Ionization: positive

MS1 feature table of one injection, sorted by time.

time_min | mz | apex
11.32 | 292.118 | 1.1e5
11.35 | 266.088 | 1.6e5
11.35 | 247.093 | 7.8e4
11.35 | 228.123 | 5.3e4
11.35 | 141.066 | 4.5e4
11.37 | 744.082 | 2.0e5
11.37 | 116.034 | 1.7e5
11.37 | 172.116 | 1.1e5
11.37 | 74.023 | 1.0e5
11.37 | 706.014 | 6.5e4
11.37 | 243.026 | 6.3e4
11.37 | 367.064 | 5.8e4
11.37 | 261.037 | 5.5e4
11.37 | 157.061 | 4.9e4
11.37 | 462.978 | 4.5e4
11.40 | 319.113 | 4.7e5
11.40 | 828.757 | 1.9e5
11.40 | 353.093 | 1.6e5
11.40 | 832.007 | 1.4e5
11.40 | 215.006 | 1.4e5
11.40 | 131.045 | 1.1e5
11.40 | 710.792 | 7.3e4
11.40 | 156.028 | 5.8e4
11.42 | 827.921 | 4.9e5
11.42 | 88.039 | 2.8e5
11.42 | 434.105 | 2.6e5
11.42 | 431.102 | 2.4e5
11.42 | 993.304 | 2.1e5
11.42 | 621.693 | 1.6e5
11.42 | 621.818 | 1.4e5
11.42 | 993.103 | 9.8e4
11.42 | 387.033 | 6.5e4
11.45 | 710.506 | 3.9e5
11.45 | 827.754 | 1.9e5
11.45 | 710.649 | 1.5e5
11.45 | 832.090 | 1.4e5
11.45 | 449.077 | 9.0e4
11.45 | 172.060 | 6.8e4
11.45 | 78.881 | 5.1e4
11.47 | 375.114 | 4.4e5
11.47 | 621.568 | 3.2e5
11.47 | 621.443 | 3.0e5
11.47 | 484.276 | 2.0e5
11.47 | 621.067 | 1.7e5
11.47 | 307.065 | 5.8e4
11.47 | 163.079 | 5.5e4
11.47 | 78.896 | 5.1e4
11.47 | 480.989 | 4.9e4
11.50 | 993.505 | 2.4e5
11.50 | 84.044 | 2.3e5
11.50 | 360.113 | 1.3e5
11.50 | 365.069 | 1.1e5
11.52 | 709.647 | 4.0e5
11.52 | 621.317 | 3.0e5
11.52 | 621.192 | 2.7e5
11.52 | 993.906 | 1.8e5
11.52 | 203.150 | 1.5e5
11.52 | 249.071 | 1.1e5
11.52 | 205.082 | 9.8e4
11.52 | 290.145 | 7.0e4
11.52 | 767.850 | 7.0e4
11.52 | 187.000 | 6.8e4
11.52 | 828.924 | 6.7e4
11.52 | 832.175 | 6.3e4
11.52 | 424.156 | 4.9e4
11.52 | 78.865 | 4.5e4
11.55 | 343.053 | 5.0e5
11.55 | 828.422 | 3.9e5
11.55 | 363.150 | 3.2e5
11.55 | 631.169 | 3.1e5
11.55 | 993.706 | 2.8e5
11.55 | 828.589 | 2.7e5
11.55 | 712.648 | 2.4e5
11.55 | 350.155 | 2.4e5
11.55 | 287.087 | 2.1e5
11.55 | 994.106 | 1.6e5
11.55 | 623.442 | 1.4e5
11.55 | 404.025 | 1.4e5
11.55 | 712.934 | 9.6e4
11.55 | 158.045 | 9.5e4
11.55 | 452.151 | 8.6e4
11.55 | 269.076 | 6.2e4
11.57 | 446.022 | 1.3e5
11.57 | 766.774 | 9.6e4
11.57 | 258.061 | 7.6e4
11.57 | 408.160 | 6.2e4
11.57 | 461.996 | 5.3e4
11.57 | 355.027 | 5.0e4
11.57 | 284.053 | 4.6e4
11.57 | 302.061 | 4.5e4
11.60 | 447.018 | 5.0e5
11.60 | 644.170 | 6.8e4
11.60 | 196.982 | 5.7e4
11.60 | 230.027 | 5.7e4
11.60 | 388.087 | 4.7e4
11.62 | 181.008 | 3.7e5
11.62 | 996.705 | 1.6e5
11.62 | 623.191 | 1.3e5
11.62 | 996.504 | 1.2e5
11.62 | 469.000 | 9.0e4
